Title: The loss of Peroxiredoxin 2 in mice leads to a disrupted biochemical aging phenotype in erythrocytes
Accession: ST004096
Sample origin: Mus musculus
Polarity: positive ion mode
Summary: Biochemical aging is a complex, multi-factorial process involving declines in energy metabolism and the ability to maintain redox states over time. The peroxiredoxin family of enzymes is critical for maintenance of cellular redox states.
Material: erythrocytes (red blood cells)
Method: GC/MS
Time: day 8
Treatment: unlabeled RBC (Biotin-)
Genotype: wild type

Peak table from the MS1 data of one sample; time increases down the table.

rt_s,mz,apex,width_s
992,415.0,6.7e4,1
992,340.6,1.7e5,1
992,71.3,7.3e4,3
992,133.2,1.7e5,4
993,402.0,6.9e4,1
993,431.2,1.0e5,1
993,87.1,7.1e4,2
993,204.5,1.1e5,1
993,135.2,9.3e4,1
994,327.0,1.7e5,11
994,197.1,9.2e4,2
994,312.0,6.5e4,1
994,96.4,1.9e5,2
994,95.4,1.1e5,2
994,313.0,7.3e4,1
994,77.9,7.0e4,1
994,145.7,1.0e5,3
994,134.7,1.0e5,1
994,219.2,7.4e4,2
994,268.2,7.6e4,5
994,57.2,6.8e4,3
995,194.1,7.4e4,4
995,339.6,7.4e4,1
995,337.4,8.9e4,1
995,489.2,6.6e4,1
995,343.3,9.4e4,2
995,266.0,7.1e4,2
995,238.7,6.6e4,2
996,356.1,7.6e4,3
996,344.0,7.0e4,2
996,269.2,6.6e4,2
996,415.0,1.1e5,2
996,177.2,1.1e5,6
996,223.2,6.8e4,6
996,251.0,1.0e5,2
996,416.2,7.3e4,1
996,178.2,6.3e4,2
997,283.8,8.1e4,3
998,265.2,1.3e5,2
998,105.1,7.0e4,3
998,205.0,1.7e5,2
998,269.1,8.2e4,3
998,134.0,8.3e4,3
999,267.1,2.5e5,6
999,195.0,7.2e4,3
999,194.1,7.2e4,2
999,203.1,6.7e4,4
999,295.1,6.6e4,2
999,55.1,6.5e4,3
999,178.1,6.9e4,2
999,135.4,8.3e4,2
999,146.5,1.5e5,2
999,253.1,7.2e4,3
1000,204.3,1.3e5,2
1000,430.2,1.1e5,3
1000,324.1,6.1e4,2
1000,149.2,8.7e4,3
1000,251.0,8.9e4,4
1000,249.1,8.8e4,2
1000,357.2,7.6e4,1
1000,399.1,6.8e4,2
1000,284.1,6.6e4,2
1001,205.8,2.0e5,1
1001,356.2,7.6e4,5
1001,146.1,1.1e5,3
1001,197.3,1.1e5,2
1002,280.1,9.5e4,3
1002,178.2,6.7e4,1
1002,266.3,1.0e5,2
1002,78.1,8.1e4,2
1002,386.9,6.1e4,1
1002,415.1,1.2e5,3
1002,430.8,7.7e4,5
1003,132.2,7.6e4,7
1003,72.0,1.2e5,2
1003,102.6,7.6e4,2
1003,283.1,2.6e5,6
1004,355.1,2.0e5,5
1004,194.1,6.5e4,4
1004,135.1,1.3e5,3
1004,71.0,8.7e4,1
1004,431.2,8.1e4,2
1005,190.4,1.0e5,3
1005,146.1,9.2e4,5
1005,55.2,6.6e4,2
1005,280.5,1.8e5,3
1005,97.1,6.5e4,2
1005,148.1,1.2e5,3
1006,326.1,9.6e4,12
1006,205.5,2.1e5,8
1006,356.2,7.3e4,5
1006,269.1,7.2e4,3
1006,204.7,1.3e5,6
1006,194.2,7.9e4,4
1006,115.1,6.7e4,1
1007,329.0,6.9e4,2
1007,149.0,1.0e5,5
1007,279.6,8.8e4,2
1007,343.1,1.3e5,1
1007,253.1,6.3e4,2
1008,134.2,8.9e4,3
1008,75.5,7.4e4,3
1008,295.1,6.7e4,1
1008,357.1,6.1e4,1
1008,203.9,7.3e4,2
1008,190.2,6.7e4,3
1008,251.1,8.3e4,4
1008,145.1,6.8e4,2
1009,149.3,7.2e4,1
1009,249.2,8.5e4,2
1009,220.2,6.7e4,2
1010,134.3,7.4e4,1
1010,385.1,6.9e4,1
1010,222.9,6.5e4,3
1010,219.3,9.0e4,1
1010,205.0,1.7e5,4
1010,354.8,1.3e5,2
1010,58.9,9.2e4,2
1010,266.2,7.5e4,2
1010,253.1,6.7e4,2
1010,250.6,6.4e4,3
1011,71.2,7.2e4,4
1011,195.2,6.9e4,2
1011,431.0,6.7e4,2
1011,117.1,6.6e4,3
1011,415.9,6.5e4,2
1011,96.0,2.9e5,9
1011,192.1,1.3e5,16
1011,326.7,9.3e4,3
1011,265.3,7.9e4,2
1011,279.4,7.3e4,2
1012,324.7,1.1e5,4
1012,342.7,8.0e4,3
1012,203.9,7.5e4,6
1012,95.3,7.2e4,2
1012,284.1,7.1e4,3
1012,119.2,6.2e4,2
1013,401.2,7.5e4,2
1013,356.1,6.5e4,3
1013,295.2,7.2e4,1
1013,219.1,7.2e4,3
1013,222.1,8.3e4,5
1013,194.1,8.2e4,1
1013,146.5,2.1e5,2
1013,88.9,9.8e4,1
1013,131.1,6.3e4,3
1013,190.2,6.1e4,2
1014,340.5,2.4e5,1
1014,72.3,1.9e5,1
1014,355.7,6.3e4,2
1015,197.3,8.8e4,3
1015,96.7,6.9e4,2
1015,340.1,7.9e4,3
1015,189.2,6.4e4,3
1016,399.0,6.6e4,2
1016,266.7,9.3e4,1
1016,415.0,8.8e4,3
1016,268.1,8.3e4,4
1016,59.1,1.1e5,12
1017,149.1,1.1e5,4
1017,146.2,9.5e4,2
1017,204.5,7.6e4,2
1017,429.5,1.3e5,3
1017,279.3,8.2e4,2
1017,134.1,6.9e4,1
1017,190.2,6.5e4,8
1018,133.1,2.8e5,3
1018,415.4,9.4e4,1
1018,132.6,8.6e4,2
1019,146.2,9.2e4,1
1019,356.8,7.0e4,2
1019,219.3,6.8e4,3
1019,295.2,6.8e4,1
1019,252.4,6.2e4,3
1019,194.2,8.9e4,5
1019,210.0,8.0e4,1
1019,357.1,6.6e4,3
1019,115.1,6.5e4,4
1019,95.3,6.5e4,2
1019,55.1,8.1e4,2
1019,103.0,6.6e4,1
1019,104.0,6.1e4,1
1020,78.0,7.4e4,1
1020,340.0,6.7e4,3
1020,326.7,1.2e5,4
1020,248.6,9.9e4,3
1020,72.1,1.7e5,2
1020,105.0,6.2e4,4
1020,280.1,7.2e4,2
1021,429.5,6.7e4,2
1021,326.1,8.0e4,3
1021,401.1,8.0e4,2
1021,195.1,6.3e4,4
1021,340.5,1.8e5,3
1021,71.1,7.3e4,2
1021,176.6,6.5e4,4
1021,328.8,6.4e4,1
1022,91.0,8.4e4,2
1022,163.1,7.9e4,2
1022,219.0,8.4e4,1
